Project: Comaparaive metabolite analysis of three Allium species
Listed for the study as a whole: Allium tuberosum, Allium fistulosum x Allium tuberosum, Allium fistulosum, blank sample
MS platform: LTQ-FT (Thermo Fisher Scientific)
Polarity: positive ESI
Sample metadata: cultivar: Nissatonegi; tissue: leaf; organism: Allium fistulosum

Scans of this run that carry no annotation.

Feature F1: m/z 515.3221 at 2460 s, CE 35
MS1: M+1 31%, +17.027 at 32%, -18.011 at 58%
501.079 100
469.099 20
500.066 18
424.882 13
496.937 12
384.825 12
499.341 7
425.883 6
248.991 5
498.085 4
283.080 3
215.080 3
424.071 2
293.059 2

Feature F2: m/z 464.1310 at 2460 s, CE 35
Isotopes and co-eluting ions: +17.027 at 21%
446.247 100
209.183 82
195.065 66
422.946 34
454.863 34
383.079 32
208.149 28
358.349 25
288.293 24
445.274 22
436.033 21
374.143 21
341.077 20
449.088 19
207.130 17
311.065 16
259.062 16
371.995 15

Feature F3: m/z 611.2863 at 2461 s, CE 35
449.201 100
398.222 97
397.242 48
448.169 42
578.216 34
450.233 18
399.234 17
195.089 14
437.216 14
366.213 12
369.241 11
579.365 9
436.251 8
236.135 7
365.227 7
196.133 6
593.326 6
368.260 4

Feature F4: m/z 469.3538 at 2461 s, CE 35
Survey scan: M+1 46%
453.006 100
454.081 56
424.914 49
425.945 25
355.123 18
451.164 14
452.386 12
428.134 12
369.268 8
353.054 7
423.013 7
438.287 7
311.906 6
436.812 6
455.273 6
412.233 6
460.473 6
368.247 5

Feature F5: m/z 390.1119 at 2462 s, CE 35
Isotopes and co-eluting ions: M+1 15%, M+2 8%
307.999 100
372.415 46
375.072 31
322.234 28
165.088 20
375.907 15
352.952 13
347.387 10
357.391 9
254.827 9
368.401 9
358.167 8
164.158 7
349.022 7
354.253 7
362.901 7
282.190 6
361.055 6

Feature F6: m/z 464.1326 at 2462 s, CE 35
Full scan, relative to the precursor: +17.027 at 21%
195.019 100
445.393 70
446.284 65
208.131 42
209.099 38
383.469 32
422.996 30
418.060 27
193.174 24
372.131 23
276.956 22
196.157 21
282.073 18
225.915 18
211.226 18
415.309 17
356.871 15
207.108 15

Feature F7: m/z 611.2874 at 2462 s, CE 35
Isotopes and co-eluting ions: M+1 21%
398.219 100
449.203 97
397.211 42
448.184 42
578.225 34
450.217 22
399.204 21
195.196 17
437.119 14
366.219 13
369.233 10
579.284 10
365.197 7
196.170 7
368.217 6
236.143 6
436.256 5
593.330 5

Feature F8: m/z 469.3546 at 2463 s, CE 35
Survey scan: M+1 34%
452.987 100
424.932 56
453.900 45
451.238 38
426.028 36
428.018 24
355.149 22
437.058 16
452.217 13
374.991 12
388.940 10
216.119 9
438.198 8
427.164 8
411.384 8
454.675 8
333.303 7
372.052 7

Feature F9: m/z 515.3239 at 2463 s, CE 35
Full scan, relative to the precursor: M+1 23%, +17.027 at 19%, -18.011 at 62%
500.988 100
499.950 19
424.840 18
384.821 13
469.071 10
497.078 10
499.055 7
425.936 7
248.973 4
293.159 2
498.187 2
226.947 2

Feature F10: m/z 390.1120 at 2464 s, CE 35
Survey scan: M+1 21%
307.935 100
297.835 77
371.805 67
321.928 42
358.133 27
375.444 23
282.142 23
346.658 18
363.722 17
362.203 15
344.198 15
297.187 13
165.040 13
149.099 12
367.692 11
353.118 10
277.237 10
284.737 10

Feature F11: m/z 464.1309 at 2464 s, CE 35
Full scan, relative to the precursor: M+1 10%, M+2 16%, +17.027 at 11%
195.076 100
445.482 36
446.222 31
208.933 29
194.098 23
408.062 18
414.138 16
196.061 15
208.186 15
428.173 14
211.064 13
405.177 12
390.762 12
193.220 11
432.063 11
422.313 11
227.066 11
418.423 11

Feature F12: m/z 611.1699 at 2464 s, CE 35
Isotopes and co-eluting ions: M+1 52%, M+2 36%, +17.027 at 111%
449.194 100
398.286 95
397.345 56
448.207 38
578.299 27
450.235 17
399.263 13
195.137 13
437.183 12
366.315 11
369.188 9
436.166 7
196.223 7
236.196 6
579.319 6
368.246 6
592.268 4
237.096 4

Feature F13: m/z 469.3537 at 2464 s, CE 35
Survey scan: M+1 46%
452.875 100
424.926 64
453.929 53
451.110 25
428.170 22
355.188 20
425.919 19
397.163 13
406.294 10
423.291 10
455.166 10
427.310 9
382.114 9
436.867 8
411.150 8
331.096 8
368.323 7
413.042 7

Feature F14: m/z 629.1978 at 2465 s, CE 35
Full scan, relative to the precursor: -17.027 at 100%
370.926 100
371.963 96
611.172 83
442.979 66
610.208 60
593.026 46
444.148 36
223.053 35
354.890 35
593.898 34
605.717 32
446.000 31
583.220 27
268.149 27
207.045 23
267.137 21
355.953 20
224.063 17

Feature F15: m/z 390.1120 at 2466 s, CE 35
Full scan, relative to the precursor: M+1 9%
308.115 100
371.434 56
372.325 51
321.870 26
380.772 26
379.865 25
344.233 24
164.179 14
374.679 14
361.112 12
343.221 12
369.113 12
255.180 11
348.996 10
363.340 10
335.125 10
296.278 9
330.265 8

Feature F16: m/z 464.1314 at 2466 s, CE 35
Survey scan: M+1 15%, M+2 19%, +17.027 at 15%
445.692 100
209.139 99
195.119 80
194.111 44
446.476 41
448.816 40
226.847 27
423.094 24
210.136 20
454.370 19
372.046 18
428.001 18
390.438 18
192.946 16
418.266 16
434.770 15
417.275 14
207.130 13

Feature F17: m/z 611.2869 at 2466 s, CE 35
398.229 100
449.197 91
397.237 40
448.177 40
578.310 25
450.246 23
399.283 19
195.117 13
366.291 13
437.257 13
369.194 11
579.208 9
436.355 6
196.083 6
365.328 5
368.185 4
236.220 4
593.427 3

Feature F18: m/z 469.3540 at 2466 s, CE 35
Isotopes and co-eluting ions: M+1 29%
452.977 100
453.935 65
424.904 48
451.156 39
428.100 25
426.003 22
355.062 17
423.191 10
331.280 9
427.067 9
333.314 8
378.977 8
354.206 7
288.343 7
357.157 6
434.047 6
409.348 6
356.084 5

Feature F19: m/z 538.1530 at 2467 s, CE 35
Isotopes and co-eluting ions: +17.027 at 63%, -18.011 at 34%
520.240 100
519.309 99
516.532 40
492.154 38
462.238 38
423.403 30
521.095 27
533.800 27
506.553 26
469.885 24
522.774 22
510.426 20
442.913 18
282.803 18
431.214 17
464.157 16
353.206 14
511.249 14

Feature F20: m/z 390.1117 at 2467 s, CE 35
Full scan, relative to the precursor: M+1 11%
372.138 100
307.956 74
375.033 62
375.904 28
346.966 23
335.031 23
219.983 21
305.796 18
373.765 16
349.025 16
346.021 14
358.220 14
165.142 13
322.221 13
249.829 13
308.891 13
362.094 12
290.218 12

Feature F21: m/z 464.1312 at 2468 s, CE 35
195.145 100
445.716 86
208.028 73
209.044 66
422.848 45
193.152 42
446.351 36
194.116 27
196.136 26
427.769 24
437.027 23
371.838 22
418.414 21
442.271 21
210.032 20
454.036 20
417.663 19
354.824 18

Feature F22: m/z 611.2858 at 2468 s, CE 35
449.171 100
398.215 92
397.242 48
448.185 39
578.255 30
399.233 25
450.266 21
195.061 16
366.234 14
437.171 12
579.296 10
369.243 9
436.216 8
365.185 6
368.207 6
196.100 6
593.344 5
236.212 5

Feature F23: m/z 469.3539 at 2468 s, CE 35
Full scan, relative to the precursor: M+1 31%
453.037 100
424.914 50
453.993 48
425.979 34
452.402 22
355.116 20
428.189 19
330.982 17
450.973 15
333.250 13
460.211 9
379.169 9
353.156 8
411.246 8
436.815 8
427.237 7
364.071 6
423.040 6

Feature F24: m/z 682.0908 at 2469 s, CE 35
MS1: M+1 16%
441.939 100
426.968 43
516.074 21
664.041 21
411.037 3
663.420 3
666.085 2

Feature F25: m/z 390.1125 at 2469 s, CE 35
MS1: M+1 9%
297.896 100
308.054 35
296.943 24
372.274 20
282.200 16
322.101 10
380.869 8
349.078 8
223.023 7
341.309 6
358.219 5
375.665 4
345.960 4
133.154 4
344.204 3
250.133 3
356.026 3
363.126 3

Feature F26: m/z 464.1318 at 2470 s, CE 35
446.265 100
195.140 90
209.075 77
445.454 47
208.188 40
418.405 37
194.037 36
447.216 33
423.032 29
455.422 28
298.325 27
193.170 27
456.335 25
448.884 24
420.418 23
421.214 23
207.096 22
449.900 20

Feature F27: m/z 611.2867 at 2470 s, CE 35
398.215 100
449.212 94
448.180 44
397.227 43
578.299 34
399.337 17
450.162 16
437.145 15
195.088 13
366.276 12
369.224 9
436.154 9
579.362 8
365.286 7
236.112 7
196.114 6
368.285 5
593.292 4

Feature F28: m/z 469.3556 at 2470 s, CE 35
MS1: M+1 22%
452.943 100
424.913 69
453.906 57
426.068 42
428.012 23
451.196 23
355.210 18
452.282 18
368.336 17
372.964 14
331.138 12
437.197 11
423.109 9
332.151 7
413.053 7
380.149 7
395.254 7
381.170 7

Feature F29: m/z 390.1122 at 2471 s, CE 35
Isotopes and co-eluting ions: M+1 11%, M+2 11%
372.304 100
308.112 87
371.661 62
375.018 50
164.063 48
375.916 37
331.918 35
348.848 31
304.076 21
298.018 20
236.142 18
309.129 18
327.355 17
336.914 17
165.090 17
222.186 15
277.714 15
334.060 14

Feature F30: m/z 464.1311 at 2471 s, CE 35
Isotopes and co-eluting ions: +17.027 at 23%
195.159 100
445.261 95
194.045 82
446.357 80
209.028 79
208.069 73
417.914 64
427.353 47
386.350 46
267.217 36
419.149 27
421.028 25
436.282 24
193.003 24
455.038 23
447.979 21
224.919 21
408.306 21

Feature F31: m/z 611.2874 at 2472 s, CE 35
449.206 100
398.273 88
448.160 45
397.240 39
578.236 27
450.280 21
399.314 17
195.065 14
437.137 14
366.254 11
579.370 10
369.275 8
196.220 7
365.227 7
436.161 6
237.231 5
236.246 5
368.208 5

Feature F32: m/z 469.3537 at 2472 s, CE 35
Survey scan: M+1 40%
453.012 100
454.042 73
425.039 68
451.152 31
411.270 31
426.019 30
428.106 29
355.218 21
452.350 20
331.216 16
424.319 13
423.190 12
454.902 10
413.114 10
381.840 9
459.747 8
377.009 8
332.251 8

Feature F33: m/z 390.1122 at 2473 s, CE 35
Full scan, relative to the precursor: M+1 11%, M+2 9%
308.107 100
372.367 64
371.310 42
375.912 21
333.365 21
349.308 20
261.316 20
235.091 16
362.227 14
375.025 13
357.402 13
273.936 12
264.277 12
321.771 12
137.084 12
346.886 11
381.360 11
164.996 10

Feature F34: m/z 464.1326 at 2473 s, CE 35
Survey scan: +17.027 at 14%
446.083 100
194.978 58
209.180 45
194.219 40
445.273 27
371.394 26
448.247 25
193.142 25
418.673 22
414.869 18
448.954 16
267.072 14
324.207 14
424.075 14
428.137 13
255.095 11
197.196 11
461.131 11

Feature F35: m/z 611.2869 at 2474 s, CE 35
449.192 100
398.261 91
397.236 39
448.195 37
578.308 28
399.233 18
450.206 18
437.260 13
195.134 12
366.349 11
369.278 9
579.337 8
436.300 6
365.335 6
368.204 5
236.161 5
592.325 5
196.116 5

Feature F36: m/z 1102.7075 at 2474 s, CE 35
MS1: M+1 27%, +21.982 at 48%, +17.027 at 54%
665.289 100
666.367 92
1084.552 39
647.210 30
648.372 28
485.341 26
1044.366 26
486.222 20
1083.576 17
1043.307 12
607.307 11
892.421 10
608.326 10
339.255 9
891.568 8
391.251 7
893.444 7
971.551 6

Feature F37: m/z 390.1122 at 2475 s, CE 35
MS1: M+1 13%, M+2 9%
308.058 100
372.335 35
375.168 31
371.239 30
164.184 27
376.078 26
362.035 22
165.047 18
310.933 18
346.117 17
344.190 17
352.794 12
381.009 12
349.056 11
368.811 11
321.975 10
226.863 10
204.042 10

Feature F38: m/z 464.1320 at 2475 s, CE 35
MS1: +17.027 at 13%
195.038 100
209.219 92
445.543 67
446.351 64
207.947 39
226.876 32
193.070 23
391.206 21
428.114 20
267.007 20
418.319 19
211.979 19
454.556 17
441.152 16
448.820 16
455.190 15
428.955 15
192.195 14

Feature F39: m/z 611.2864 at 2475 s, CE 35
449.191 100
398.249 92
448.159 48
397.207 39
578.209 29
450.192 23
399.221 22
195.057 14
366.225 13
437.162 12
579.225 9
369.196 9
436.170 9
236.234 8
196.026 6
593.384 6
368.163 5
365.309 5

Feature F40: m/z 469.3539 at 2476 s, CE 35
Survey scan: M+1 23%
452.900 100
424.904 50
453.973 31
425.858 24
451.111 24
428.054 21
355.139 18
423.109 13
437.277 10
455.024 10
379.114 9
369.331 9
331.169 8
368.397 8
411.053 7
353.244 6
413.165 6
332.290 5

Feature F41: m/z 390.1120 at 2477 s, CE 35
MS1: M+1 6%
308.042 100
372.370 47
381.426 28
362.073 23
380.282 21
165.037 21
297.977 19
363.007 19
321.960 17
374.447 17
375.170 16
276.211 15
164.123 14
327.277 14
376.235 14
354.174 14
291.219 13
333.777 12

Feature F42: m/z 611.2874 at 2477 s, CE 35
449.175 100
398.200 98
448.148 41
397.211 37
578.274 30
450.170 30
399.241 21
437.093 15
195.050 13
369.306 13
366.194 11
579.265 10
368.195 8
236.234 7
436.281 7
438.110 6
593.192 5
365.248 5

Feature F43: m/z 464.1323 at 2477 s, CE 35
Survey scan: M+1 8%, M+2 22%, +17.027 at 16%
445.409 100
195.049 83
209.171 51
446.420 44
194.001 35
451.465 24
404.349 24
420.097 17
406.915 16
389.019 15
251.114 14
453.154 13
448.984 12
149.162 11
447.205 10
449.715 10
456.405 10
310.924 10

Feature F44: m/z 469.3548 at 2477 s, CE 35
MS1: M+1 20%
452.914 100
453.998 42
424.984 37
427.951 36
426.067 25
355.248 21
451.064 14
423.203 12
451.936 12
368.382 11
331.136 9
411.161 9
412.289 9
437.133 9
413.173 8
438.359 5
455.966 5
395.021 5

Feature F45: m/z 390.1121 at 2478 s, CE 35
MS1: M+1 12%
308.016 100
372.423 78
374.918 26
344.276 23
362.102 21
349.052 21
164.209 20
345.924 19
322.249 18
370.698 15
343.132 14
301.262 14
335.043 11
153.081 10
236.245 8
262.983 8
347.357 7
386.070 7

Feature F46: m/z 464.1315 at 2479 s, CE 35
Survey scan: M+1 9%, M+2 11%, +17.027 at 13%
209.151 100
445.971 73
195.116 64
422.739 40
192.856 31
194.108 30
417.456 28
208.151 27
418.261 27
210.201 24
432.490 21
211.113 20
438.846 19
443.497 19
227.140 18
421.456 16
267.285 13
298.194 13

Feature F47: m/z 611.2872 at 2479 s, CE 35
398.239 100
449.191 97
448.196 43
397.230 41
578.258 31
450.268 16
399.224 16
437.145 13
195.084 12
366.221 11
369.224 9
579.261 9
436.216 7
236.086 7
365.249 6
368.261 6
196.173 5
593.255 5

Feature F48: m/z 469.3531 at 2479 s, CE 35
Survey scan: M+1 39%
452.976 100
424.906 58
453.992 58
355.179 32
426.026 25
451.253 20
428.170 17
455.025 15
374.967 15
331.291 14
423.104 13
411.201 11
436.922 8
381.406 6
437.992 6
412.309 6
441.146 5
363.122 5

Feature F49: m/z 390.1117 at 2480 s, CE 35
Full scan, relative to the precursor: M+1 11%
308.059 100
372.190 85
362.069 61
371.295 44
164.166 41
165.078 37
344.038 34
375.989 28
297.115 25
322.152 23
380.197 20
380.817 19
276.079 19
284.047 17
374.795 16
250.153 15
335.379 13
346.985 13

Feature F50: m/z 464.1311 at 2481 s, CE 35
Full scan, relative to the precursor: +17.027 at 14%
195.153 100
446.169 67
209.109 65
194.148 49
208.079 46
445.396 45
193.129 37
207.049 34
211.095 33
383.312 30
403.736 27
436.105 25
418.128 24
226.982 19
408.094 16
287.327 16
329.093 15
441.496 14

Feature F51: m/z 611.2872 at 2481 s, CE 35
398.278 100
449.236 91
397.278 47
448.254 43
578.239 29
450.241 25
399.340 18
437.167 15
366.226 13
579.310 13
369.211 13
195.115 12
368.161 8
436.155 7
196.159 7
236.092 5
367.215 5
237.225 5

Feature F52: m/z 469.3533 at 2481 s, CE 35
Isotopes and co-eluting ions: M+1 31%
453.079 100
424.925 88
454.011 65
451.257 59
427.884 45
425.888 39
355.164 31
452.397 21
377.201 17
423.273 13
433.231 13
394.836 13
437.083 13
338.916 10
413.713 10
331.303 9
333.159 8
374.994 8

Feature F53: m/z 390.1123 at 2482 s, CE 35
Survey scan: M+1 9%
307.809 100
372.390 73
374.681 51
375.920 39
321.815 30
362.373 25
164.997 22
344.131 21
349.290 18
164.081 14
297.287 14
366.874 14
234.887 12
369.078 11
308.791 10
352.946 10
363.182 10
251.173 10

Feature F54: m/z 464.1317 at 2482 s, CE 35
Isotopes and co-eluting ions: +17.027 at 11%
446.009 100
195.084 81
193.064 51
209.140 49
445.252 45
194.060 35
418.025 32
401.036 20
419.194 18
421.345 17
449.193 16
207.053 15
448.256 15
371.985 13
455.167 13
324.792 12
335.015 11
437.038 11

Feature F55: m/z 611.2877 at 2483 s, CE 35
398.247 100
449.258 95
397.225 42
448.214 41
578.254 33
399.259 22
450.249 22
437.182 13
366.215 12
195.078 12
369.313 10
436.123 9
579.323 7
365.182 7
196.145 6
368.266 6
593.262 5
237.153 5

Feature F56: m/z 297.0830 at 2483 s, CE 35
281.066 100
250.644 2

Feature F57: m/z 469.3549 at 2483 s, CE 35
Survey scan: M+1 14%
452.950 100
424.885 44
453.951 41
451.242 22
425.894 19
428.137 14
423.078 13
355.107 9
441.328 8
460.177 7
338.910 7
369.277 7
242.306 6
178.219 5
411.142 5
455.001 4
331.223 4
357.127 4

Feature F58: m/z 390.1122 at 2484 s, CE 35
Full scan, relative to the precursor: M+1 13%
308.071 100
372.309 87
298.039 68
297.345 42
375.114 34
371.371 34
343.347 27
354.005 27
321.866 27
381.244 23
348.696 19
361.425 15
362.090 13
376.127 13
369.247 12
321.208 10
165.060 10
281.954 10

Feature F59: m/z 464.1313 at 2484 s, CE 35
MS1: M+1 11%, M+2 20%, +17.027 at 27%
209.078 100
195.018 75
418.156 56
446.398 49
194.129 35
422.881 33
208.213 31
448.716 27
211.215 20
455.267 20
428.929 20
371.912 15
196.010 14
408.919 14
432.457 13
398.897 13
438.110 12
442.770 12

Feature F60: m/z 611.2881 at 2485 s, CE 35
398.280 100
449.253 93
448.245 42
397.247 38
578.287 27
450.313 17
399.258 14
195.058 13
437.216 13
366.284 11
369.218 9
579.240 8
436.269 7
236.197 6
196.096 6
365.128 6
368.309 5
577.653 4

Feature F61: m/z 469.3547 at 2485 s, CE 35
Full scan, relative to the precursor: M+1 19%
452.859 100
453.957 83
424.969 57
451.245 47
426.045 30
428.090 29
355.027 23
423.040 15
338.935 12
437.062 9
242.165 8
427.276 7
379.085 7
368.440 7
410.712 6
215.896 6
454.844 6
448.176 6

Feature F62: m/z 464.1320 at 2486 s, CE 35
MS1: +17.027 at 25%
195.068 100
192.943 92
209.120 91
445.425 69
446.460 65
208.160 54
194.055 46
417.717 46
210.043 23
427.961 23
448.280 21
428.824 21
379.053 20
432.180 18
422.682 18
390.742 17
436.670 14
449.022 14

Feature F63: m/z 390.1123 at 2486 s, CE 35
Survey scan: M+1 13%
307.959 100
372.412 47
348.808 38
374.981 37
165.119 35
344.281 29
164.178 29
251.243 20
360.216 18
381.416 16
347.178 16
297.837 16
345.974 15
136.905 14
276.113 13
304.004 13
330.983 12
334.976 12

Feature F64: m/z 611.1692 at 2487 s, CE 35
398.263 100
449.238 97
397.215 44
448.241 39
578.208 37
399.333 16
450.281 15
195.165 12
437.141 11
366.296 10
369.333 9
579.342 8
236.232 6
368.362 6
436.160 5
196.211 5
593.273 5
365.196 5

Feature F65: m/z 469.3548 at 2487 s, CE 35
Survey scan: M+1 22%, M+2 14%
452.936 100
453.958 47
424.935 46
451.008 30
425.900 24
355.160 19
428.166 14
411.086 12
423.119 11
331.019 7
454.970 7
242.093 5
377.224 5
379.022 5
436.932 5
354.369 4
445.680 4
351.233 4

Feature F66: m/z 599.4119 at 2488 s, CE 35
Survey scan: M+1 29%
221.129 100
507.273 39
581.354 37
391.341 32
427.344 27
299.259 16
247.191 14
203.163 14
419.337 11
365.322 9
207.159 7
211.223 7
563.478 7
543.334 6
287.275 6
441.186 5
373.364 5
209.194 5

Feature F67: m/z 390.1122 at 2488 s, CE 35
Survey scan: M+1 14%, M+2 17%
308.101 100
372.307 67
371.213 43
344.189 31
373.064 26
164.049 20
345.669 20
321.900 20
362.301 17
291.014 14
343.220 12
334.067 11
376.117 11
374.927 10
283.868 7
357.399 7
328.380 7
119.058 7

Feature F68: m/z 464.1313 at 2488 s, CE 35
195.088 100
209.128 81
445.351 57
192.987 52
446.329 52
422.735 49
194.013 44
428.041 40
448.786 36
418.125 33
210.035 33
455.787 30
210.756 29
457.471 25
287.163 16
227.279 16
447.261 16
448.155 16

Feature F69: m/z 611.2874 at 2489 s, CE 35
398.259 100
449.221 97
448.259 51
397.235 43
578.275 32
450.248 17
399.260 15
437.212 14
195.111 13
366.233 11
369.184 10
436.238 7
579.224 7
365.276 6
196.072 5
368.199 5
236.095 5
593.383 5

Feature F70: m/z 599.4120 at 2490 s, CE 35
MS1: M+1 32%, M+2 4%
221.226 100
507.370 38
391.316 34
581.361 26
427.285 19
203.191 15
299.282 13
419.284 11
365.235 8
247.254 7
287.172 7
441.374 7
401.412 6
235.209 6
453.428 6
207.081 6
563.475 5
209.257 5

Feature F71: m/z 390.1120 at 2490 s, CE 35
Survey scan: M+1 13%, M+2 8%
372.380 100
308.051 81
343.855 38
375.214 37
165.181 35
371.313 28
346.380 27
136.921 26
348.227 20
386.904 18
376.022 16
373.668 14
367.865 14
285.094 14
297.784 13
252.144 12
279.143 11
161.982 11

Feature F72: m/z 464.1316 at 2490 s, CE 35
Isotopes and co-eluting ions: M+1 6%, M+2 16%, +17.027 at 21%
446.293 100
195.052 88
445.539 60
209.215 54
193.101 35
418.114 28
448.925 28
208.186 26
422.993 22
210.132 22
194.004 19
454.863 19
371.865 18
250.068 18
224.031 17
428.283 17
421.170 16
192.193 13

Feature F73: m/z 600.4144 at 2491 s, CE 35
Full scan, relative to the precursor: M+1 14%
221.104 100
581.353 42
507.279 41
391.299 33
427.320 21
299.165 18
222.150 15
203.212 14
582.431 13
419.341 12
247.153 10
365.313 9
508.365 8
392.391 7
209.197 7
563.395 7
428.299 7
211.270 7

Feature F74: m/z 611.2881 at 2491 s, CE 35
398.232 100
449.196 96
397.238 42
448.182 42
578.201 33
450.286 22
399.263 22
437.228 14
366.334 13
195.178 11
579.286 11
369.294 9
196.044 7
436.188 7
368.349 7
236.166 7
365.232 6
367.243 5
